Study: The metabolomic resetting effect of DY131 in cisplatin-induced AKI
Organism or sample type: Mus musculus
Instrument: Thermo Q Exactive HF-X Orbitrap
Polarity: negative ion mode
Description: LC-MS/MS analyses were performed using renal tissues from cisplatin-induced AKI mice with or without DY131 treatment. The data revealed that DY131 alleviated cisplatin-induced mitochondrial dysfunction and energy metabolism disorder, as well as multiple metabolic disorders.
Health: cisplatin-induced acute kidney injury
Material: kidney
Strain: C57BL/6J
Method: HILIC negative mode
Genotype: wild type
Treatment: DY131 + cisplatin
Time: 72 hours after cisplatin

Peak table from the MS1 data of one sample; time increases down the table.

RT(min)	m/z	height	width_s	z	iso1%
5.89	196.001	3.0e4	10	-	-
5.89	437.074	2.1e4	7	-	-
5.89	243.092	2.1e4	4	-	-
5.91	117.018	1.1e5	23	-	-
5.91	156.023	5.3e4	4	-	-
5.91	428.071	2.4e4	9	-	-
5.92	173.081	2.5e4	5	-	-
5.92	241.011	1.8e4	4	-	-
5.92	272.161	1.7e4	10	-	-
5.92	278.929	1.7e4	7	-	-
5.94	149.045	5.9e4	4	-	-
5.94	217.107	3.2e4	10	-	-
5.94	237.061	1.6e4	19	-	-
5.94	184.097	1.5e4	5	-	-
5.94	195.050	8.5e3	5	-	-
5.94	227.004	8.1e3	7	-	-
5.95	205.082	4.6e4	4	-	-
5.97	207.050	1.9e4	23	-	-
5.99	172.957	5.4e4	23	-	-
5.99	176.034	4.0e4	11	-	-
5.99	234.025	1.7e4	9	-	-
5.99	212.092	1.5e4	18	-	-
5.99	186.112	1.4e4	7	-	-
5.99	278.176	1.1e4	7	-	-
6.00	163.024	1.3e5	9	-	-
6.00	145.061	1.2e5	4	-	-
6.00	230.102	4.7e4	5	-	-
6.00	185.081	3.6e4	20	-	-
6.00	156.066	2.6e4	7	-	-
6.00	215.092	2.5e4	6	-	-
6.00	335.039	1.7e4	5	-	-
6.00	78.958	1.7e4	8	-	-
6.00	264.040	1.4e4	7	-	-
6.00	360.035	1.1e4	5	-	-
6.02	199.035	8.6e4	3	-	-
6.02	236.918	1.3e4	11	-	-
6.03	96.968	4.7e4	28	-	-
6.03	262.955	1.1e4	4	-	-
6.03	71.013	8.5e3	7	-	-
6.05	299.005	1.3e4	8	-	-
